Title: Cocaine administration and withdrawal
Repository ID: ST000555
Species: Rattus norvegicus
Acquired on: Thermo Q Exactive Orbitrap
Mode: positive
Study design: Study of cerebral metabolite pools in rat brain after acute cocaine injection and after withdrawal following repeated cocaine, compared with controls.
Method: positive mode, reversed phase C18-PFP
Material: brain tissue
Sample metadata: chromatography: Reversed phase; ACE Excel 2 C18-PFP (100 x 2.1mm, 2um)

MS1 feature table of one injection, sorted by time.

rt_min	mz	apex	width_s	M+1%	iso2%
6.00	497.8	4.9e4	3	-	-
6.00	674.6	4.7e4	2	-	-
6.00	835.3	4.6e4	4	-	-
6.00	925.5	4.5e4	3	-	-
6.00	919.5	4.4e4	3	-	-
6.00	511.2	4.4e4	4	-	-
6.00	971.0	4.3e4	2	-	-
6.00	968.1	4.3e4	4	-	-
6.00	601.5	4.1e4	4	-	-
6.00	911.1	3.9e4	3	-	-
6.00	723.5	3.7e4	3	56	-
6.00	662.4	3.6e4	2	-	-
6.00	630.8	3.6e4	3	-	-
6.00	872.3	3.5e4	5	-	-
6.00	769.0	3.3e4	3	-	-
6.00	937.8	3.0e4	2	-	-
6.00	490.2	3.0e4	4	-	-
6.00	632.8	3.0e4	3	-	-
6.00	729.5	3.0e4	4	-	-
6.00	559.0	3.0e4	3	-	-
6.00	910.5	2.9e4	3	-	-
6.00	927.7	2.8e4	3	-	-
6.00	698.3	2.7e4	8	-	-
6.00	573.5	2.7e4	5	-	-
6.00	918.3	2.7e4	3	-	-
6.00	745.8	2.6e4	2	74	-
6.01	637.4	7.1e4	3	-	-
6.01	534.5	6.8e4	2	-	-
6.01	831.4	6.0e4	3	-	-
6.01	439.3	5.1e4	5	-	-
6.01	521.7	4.8e4	2	-	-
6.01	756.6	3.8e4	3	-	-
6.01	999.4	3.7e4	3	-	-
6.01	954.4	3.6e4	3	90	-
6.01	870.3	3.4e4	2	-	-
6.01	536.4	3.2e4	4	-	-
6.01	459.2	3.2e4	4	-	-
6.01	665.3	3.1e4	7	-	-
6.01	995.5	2.9e4	2	-	-
6.01	537.2	2.8e4	6	-	-
6.01	732.1	2.8e4	2	-	-
6.01	760.3	2.6e4	2	-	-
6.01	332.7	1.1e5	2	36	-
6.01	207.8	9.7e4	3	-	-
6.01	594.2	4.5e4	5	-	-
6.01	271.0	3.3e4	22	-	-
6.01	590.9	3.1e4	11	-	-
6.01	548.0	3.0e4	4	-	-
6.01	526.3	3.0e4	4	-	-
6.02	256.9	1.2e5	3	-	-
6.02	329.9	1.1e5	3	-	-
6.02	328.1	8.8e4	4	-	-
6.02	274.7	7.5e4	4	-	-
6.02	288.9	5.3e4	2	24	-
6.02	334.8	4.1e4	2	33	-
6.02	260.1	4.0e4	2	-	-
6.02	243.0	3.8e4	3	-	-
6.02	356.6	3.3e4	3	-	-
6.02	259.0	3.1e4	3	-	-
6.02	311.9	3.0e4	3	-	-
6.02	160.3	2.9e4	6	-	-
6.02	262.2	2.9e4	4	-	-
6.02	385.0	2.9e4	4	-	-
6.02	229.1	2.9e4	6	-	-
6.02	382.9	2.8e4	3	-	-
6.02	302.6	2.8e4	3	-	-
6.02	316.0	2.8e4	7	-	-
6.02	433.3	2.8e4	6	-	-
6.03	678.1	5.0e4	3	-	-
6.03	391.0	4.1e4	3	-	-
6.03	393.1	3.2e4	2	-	-
6.03	262.9	3.2e4	5	-	-
6.03	586.3	3.0e4	6	-	-
6.03	315.1	2.8e4	3	-	-
6.03	456.6	4.8e4	4	-	-
6.03	288.1	4.8e4	5	-	-
6.03	256.1	4.1e4	4	-	-
6.03	254.3	3.3e4	3	-	-
6.03	605.6	3.1e4	3	-	-
6.03	358.8	2.6e4	3	-	-
6.04	610.3	9.9e4	15	-	-
6.04	578.4	4.6e4	5	60	-
6.04	457.1	3.1e4	8	-	-
6.05	268.2	5.5e4	2	-	-
6.05	578.1	5.2e4	6	52	-
6.05	274.0	2.7e4	2	-	-
6.06	282.1	6.4e4	3	-	-
6.06	577.6	2.8e4	11	-	-
6.07	628.2	4.1e4	8	-	-
6.07	927.3	2.7e4	5	-	-
6.07	409.1	8.0e4	3	-	-
6.08	486.4	4.5e4	5	-	-
6.08	456.1	3.6e4	9	-	-
6.08	388.1	3.1e4	6	-	-
6.08	924.6	2.7e4	6	-	-
6.08	200.1	2.7e4	7	-	-
6.09	268.9	6.4e4	8	24	-
6.10	876.7	3.3e4	4	-	-
6.10	923.5	2.8e4	10	-	-
6.11	728.3	4.4e4	4	-	-
6.12	458.0	2.7e4	12	-	-
6.13	208.7	4.3e4	4	-	-
6.13	862.0	3.4e4	5	79	-
6.13	848.9	2.7e4	5	-	-
6.14	837.6	9.0e4	2	56	25
6.14	605.3	4.9e4	10	-	-
6.14	414.3	4.4e4	3	-	-
6.14	413.1	4.2e4	2	-	-
6.14	402.2	3.8e4	6	-	-
6.14	419.1	3.2e4	7	-	-
6.14	489.4	3.0e4	2	-	-
6.14	814.9	9.2e4	3	-	-
6.14	612.3	6.7e4	6	-	-
6.14	532.2	6.6e4	4	46	28
6.14	393.2	5.2e4	2	-	-
6.14	376.1	4.7e4	15	-	-
6.14	660.3	4.6e4	6	-	-
6.14	410.3	4.5e4	6	-	-
6.14	412.4	4.1e4	4	-	-
6.14	483.4	4.0e4	4	-	-
6.14	659.3	3.6e4	6	-	-
6.14	653.6	3.4e4	8	-	-
6.14	756.4	3.0e4	3	58	-
6.14	514.2	2.7e4	6	-	-
6.17	329.7	3.4e4	4	-	-
6.17	451.3	2.7e4	8	-	-
6.17	714.3	2.7e4	11	-	-
6.17	338.4	9.9e4	3	32	-
6.18	313.0	2.8e4	17	-	-
6.19	300.3	4.6e4	4	-	-
6.20	604.3	1.1e5	5	-	-
6.20	636.5	5.2e4	5	-	-
6.20	287.2	3.8e4	5	-	-
6.20	780.5	2.8e4	3	-	-
6.20	600.3	2.8e4	9	-	-
6.20	607.6	6.9e4	9	-	-
6.20	423.2	4.6e4	4	42	-
6.21	288.2	3.9e4	10	-	-
6.22	204.2	8.9e4	15	-	-
6.22	251.1	7.9e4	16	-	-
6.22	598.2	7.2e4	5	62	-
6.22	636.2	7.0e4	4	42	-
6.22	254.8	6.7e4	6	-	-
6.22	876.5	4.9e4	14	-	-
6.22	279.2	4.3e4	23	-	-
6.22	738.4	3.3e4	14	-	-
6.22	651.4	2.7e4	14	-	-
6.22	155.1	8.8e4	13	-	-
6.22	699.7	4.5e4	4	-	-
6.22	237.1	3.7e4	16	-	-
6.23	658.3	6.8e4	4	-	-
6.23	537.3	3.9e4	10	-	-
6.24	700.3	9.7e4	3	48	21
6.24	606.3	5.3e4	15	-	-
6.24	330.0	4.8e4	4	-	-
6.24	314.2	4.3e4	8	-	-
6.24	234.0	3.8e4	27	-	-
6.24	877.5	3.4e4	11	-	-
6.24	88.2	3.3e4	17	-	-
6.24	537.7	3.3e4	3	-	-
6.24	311.0	3.0e4	8	-	-
6.24	253.1	2.9e4	12	-	-
6.24	281.3	2.8e4	12	-	-
6.24	684.0	2.8e4	4	-	-
6.24	601.5	2.6e4	3	-	-
6.24	684.9	2.6e4	3	-	-
6.25	630.2	5.2e4	3	57	-
6.25	704.1	3.3e4	7	-	-
6.25	274.7	3.2e4	6	-	-
6.25	297.0	4.0e4	9	-	-
6.25	905.7	3.2e4	4	-	-
6.25	597.7	3.2e4	2	-	-
6.26	101.2	9.8e4	8	-	-
6.26	212.2	6.3e4	8	-	-
6.26	299.9	3.8e4	11	-	-
6.27	206.8	8.9e4	2	-	-
6.27	208.8	6.1e4	5	-	-
6.27	202.0	4.2e4	18	-	-
6.27	328.6	3.3e4	4	-	-
6.27	261.0	3.0e4	8	-	-
6.27	200.9	7.2e4	12	-	-
6.27	524.1	7.0e4	3	-	-
6.27	220.1	4.7e4	9	-	-
6.27	275.0	3.9e4	5	-	-
6.27	265.0	2.9e4	9	-	-
6.27	277.0	2.7e4	6	-	-
6.28	96.1	9.0e4	7	-	-
6.28	198.1	8.8e4	18	-	-
6.28	172.2	7.2e4	4	-	-
6.28	212.9	6.6e4	11	-	-
6.28	203.1	4.4e4	11	-	-
6.28	286.7	3.7e4	7	-	-
6.28	208.0	3.6e4	27	-	-
6.28	218.1	3.1e4	20	-	-
6.28	289.0	2.9e4	10	-	-
6.28	284.9	2.7e4	8	-	-
6.28	304.1	2.6e4	11	-	-
6.29	200.1	6.6e4	8	-	-
6.29	221.2	4.4e4	9	-	-
6.29	303.8	3.3e4	3	-	-
6.29	278.1	3.1e4	7	-	-
6.29	266.0	2.8e4	9	-	-
6.29	297.8	2.8e4	5	-	-
6.29	295.0	5.8e4	4	-	-
6.29	216.2	4.9e4	10	-	-
6.29	281.0	3.5e4	3	-	-
6.29	295.9	2.9e4	7	-	-
6.29	252.1	2.8e4	10	-	-
6.30	286.0	2.7e4	8	-	-
6.31	164.1	9.9e4	23	-	-
6.31	194.0	9.0e4	15	-	-
6.31	95.5	4.5e4	5	-	-
6.31	207.0	3.3e4	9	-	-
6.31	246.1	2.7e4	15	-	-
6.32	219.1	2.8e4	13	-	-
6.32	165.0	9.4e4	24	-	-
6.34	188.0	4.4e4	5	-	-
6.35	193.2	3.0e4	23	-	-
6.36	211.0	3.2e4	37	-	-
6.64	209.8	1.0e5	31	-	-
